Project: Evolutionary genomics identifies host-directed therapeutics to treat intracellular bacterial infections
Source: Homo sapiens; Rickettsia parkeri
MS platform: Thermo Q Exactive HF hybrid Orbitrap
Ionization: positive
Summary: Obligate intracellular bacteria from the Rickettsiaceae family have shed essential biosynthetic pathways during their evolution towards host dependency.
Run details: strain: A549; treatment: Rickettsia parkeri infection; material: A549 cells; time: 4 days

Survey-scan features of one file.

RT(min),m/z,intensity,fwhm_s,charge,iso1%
4.45,734.570,2.0e6,8,-,-
4.45,793.559,2.1e6,3,-,-
4.45,622.480,2.0e6,3,-,-
4.45,727.576,1.7e6,3,-,-
4.46,594.485,6.3e6,3,1,36
4.46,792.557,2.2e6,3,-,-
4.48,1590.065,4.8e6,5,-,-
4.48,764.557,2.7e6,6,1,54
4.48,805.644,2.1e6,4,-,-
4.48,1431.088,4.3e6,3,-,-
4.48,1446.051,3.1e6,2,1,58
4.48,1565.058,2.9e6,7,-,-
4.48,1534.080,2.4e6,5,-,-
4.49,704.197,3.6e6,3,-,-
4.49,705.869,2.3e6,5,-,-
4.49,726.542,2.3e6,5,-,-
4.49,760.547,1.4e6,4,-,-
4.50,1589.065,6.4e6,4,-,-
4.50,704.184,4.9e6,5,1,48
4.50,426.430,4.1e6,5,-,-
4.50,1591.070,3.4e6,5,-,-
4.50,672.540,2.1e6,3,-,-
4.50,1503.064,1.6e6,7,-,-
4.50,709.775,1.3e6,8,-,-
4.50,704.595,1.2e7,9,-,-
4.50,840.574,1.1e7,5,1,48
4.50,704.580,1.1e7,4,-,-
4.50,784.513,6.9e6,5,1,42
4.50,708.532,5.6e6,9,-,-
4.50,358.507,1.3e6,3,-,-
4.50,358.758,1.3e6,3,-,-
4.51,715.547,1.9e6,9,-,-
4.51,731.907,1.7e6,3,-,-
4.51,709.808,1.6e6,5,-,-
4.51,834.585,1.6e6,3,-,-
4.51,704.813,1.3e6,3,-,-
4.52,549.488,6.5e6,10,1,36
4.52,1466.032,2.6e6,8,-,-
4.52,1528.066,1.9e6,3,-,-
4.53,693.526,7.9e6,4,-,-
